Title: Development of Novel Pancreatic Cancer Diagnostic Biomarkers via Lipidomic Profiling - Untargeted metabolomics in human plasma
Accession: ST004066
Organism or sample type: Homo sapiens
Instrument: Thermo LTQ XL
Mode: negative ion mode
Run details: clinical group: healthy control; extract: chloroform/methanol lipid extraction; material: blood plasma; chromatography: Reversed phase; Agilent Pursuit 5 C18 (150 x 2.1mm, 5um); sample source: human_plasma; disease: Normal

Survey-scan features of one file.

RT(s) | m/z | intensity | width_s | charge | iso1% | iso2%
789 | 316.9 | 2.8e4 | 7 | - | - | -
790 | 169.0 | 2.3e4 | 10 | - | - | -
802 | 187.1 | 5.1e4 | 6 | - | - | -
807 | 187.1 | 4.5e4 | 5 | - | - | -
813 | 138.0 | 2.9e4 | 249 | - | - | -
813 | 313.3 | 2.4e4 | 27 | - | - | -
813 | 187.1 | 5.4e4 | 7 | - | - | -
814 | 159.1 | 2.9e4 | 19 | - | - | -
819 | 227.0 | 2.1e4 | 22 | - | - | -
824 | 187.1 | 5.5e4 | 23 | - | - | -
836 | 227.0 | 2.1e4 | 13 | - | - | -
839 | 187.1 | 4.8e4 | 6 | - | - | -
846 | 159.1 | 3.1e4 | 10 | - | - | -
861 | 187.1 | 5.6e4 | 19 | - | - | -
871 | 187.1 | 5.4e4 | 152 | - | - | -
875 | 243.2 | 4.4e4 | 93 | - | - | -
882 | 249.0 | 7.4e4 | 246 | - | - | -
882 | 213.0 | 3.2e4 | 587 | - | - | -
882 | 316.9 | 2.8e4 | 4 | - | - | -
893 | 313.3 | 2.5e4 | 7 | - | - | -
897 | 316.9 | 2.4e4 | 10 | - | - | -
905 | 313.3 | 2.4e4 | 18 | - | - | -
908 | 243.2 | 3.9e4 | 9 | - | - | -
910 | 316.9 | 2.3e4 | 6 | - | - | -
912 | 243.2 | 3.2e4 | 7 | - | - | -
922 | 243.2 | 4.1e4 | 4 | - | - | -
928 | 243.1 | 3.3e4 | 5 | - | - | -
939 | 227.0 | 2.5e4 | 40 | - | - | -
941 | 243.2 | 4.0e4 | 7 | - | - | -
953 | 243.2 | 3.8e4 | 29 | - | - | -
975 | 313.3 | 2.5e4 | 59 | - | - | -
1027 | 62.0 | 2.8e4 | 14 | - | - | -
1029 | 147.0 | 1.6e5 | 24 | - | - | -
1029 | 119.9 | 8.5e4 | 38 | - | - | -
1029 | 139.0 | 4.8e4 | 38 | - | - | -
1034 | 344.0 | 2.6e4 | 10 | - | - | -
1036 | 94.9 | 3.5e4 | 27 | - | - | -
1036 | 92.9 | 3.1e4 | 19 | - | - | -
1037 | 187.1 | 3.5e4 | 14 | - | - | -
1037 | 229.2 | 3.3e4 | 12 | - | - | -
1043 | 240.9 | 4.6e4 | 8 | - | - | -
1045 | 170.9 | 8.6e4 | 18 | - | - | -
1045 | 238.9 | 1.4e5 | 16 | - | - | -
1045 | 105.0 | 8.2e4 | 18 | - | - | -
1045 | 306.9 | 8.0e4 | 12 | - | - | -
1046 | 316.9 | 1.2e5 | 10 | - | - | -
1048 | 249.0 | 2.9e5 | 11 | - | - | -
1048 | 362.9 | 8.1e4 | 6 | - | - | -
1050 | 227.0 | 2.8e5 | 11 | - | - | -
1050 | 295.0 | 1.3e5 | 9 | - | - | -
1050 | 310.9 | 1.1e5 | 14 | - | - | -
1053 | 159.0 | 4.5e5 | 9 | - | - | -
1053 | 273.0 | 9.8e4 | 3 | - | - | -
1053 | 161.0 | 7.8e4 | 5 | - | - | -
1053 | 288.9 | 1.7e5 | 6 | - | - | -
1053 | 148.9 | 1.7e5 | 9 | - | - | -
1053 | 278.9 | 9.3e4 | 4 | - | - | -
1053 | 304.9 | 9.2e4 | 5 | - | - | -
1053 | 150.9 | 6.8e4 | 4 | - | - | -
1054 | 216.9 | 1.2e5 | 14 | - | - | -
1055 | 191.9 | 7.3e4 | 17 | - | - | -
1056 | 166.9 | 9.3e4 | 25 | - | - | -
1057 | 154.9 | 7.1e4 | 21 | - | - | -
1057 | 300.9 | 6.3e4 | 6 | - | - | -
1066 | 91.0 | 5.2e5 | 5 | - | - | -
1066 | 147.0 | 1.9e5 | 52 | - | - | -
1066 | 119.9 | 1.6e5 | 67 | - | - | -
1066 | 344.0 | 1.2e5 | 46 | - | - | -
1066 | 94.9 | 1.0e5 | 48 | - | - | -
1079 | 92.9 | 8.6e4 | 48 | - | - | -
1081 | 91.0 | 7.4e5 | 4 | - | - | -
1101 | 91.0 | 8.6e5 | 3 | - | - | -
1108 | 169.0 | 4.5e4 | 8 | - | - | -
1120 | 91.0 | 1.1e6 | 3 | - | - | -
1120 | 170.9 | 2.2e5 | 19 | - | - | -
1127 | 169.0 | 4.8e4 | 7 | - | - | -
1129 | 91.0 | 1.1e6 | 3 | - | - | -
1134 | 91.0 | 1.5e6 | 2 | - | - | -
1134 | 89.0 | 8.0e4 | 11 | - | - | -
1134 | 166.9 | 5.7e4 | 14 | - | - | -
1138 | 169.0 | 5.0e4 | 10 | - | - | -
1146 | 91.0 | 1.9e6 | 4 | - | - | -
1146 | 89.0 | 1.0e5 | 6 | - | - | -
1157 | 89.0 | 5.5e4 | 8 | - | - | -
1157 | 187.1 | 5.7e4 | 23 | - | - | -
1161 | 91.0 | 7.5e5 | 4 | - | - | -
1161 | 141.0 | 3.6e5 | 2 | - | - | -
1161 | 166.9 | 9.3e4 | 3 | - | - | -
1166 | 89.0 | 6.8e4 | 2 | - | - | -
1175 | 147.0 | 5.5e4 | 6 | - | - | -
1179 | 169.0 | 5.3e4 | 6 | - | - | -
1184 | 166.9 | 5.4e4 | 7 | - | - | -
1189 | 91.0 | 5.8e5 | 12 | - | - | -
1196 | 166.9 | 4.1e4 | 6 | - | - | -
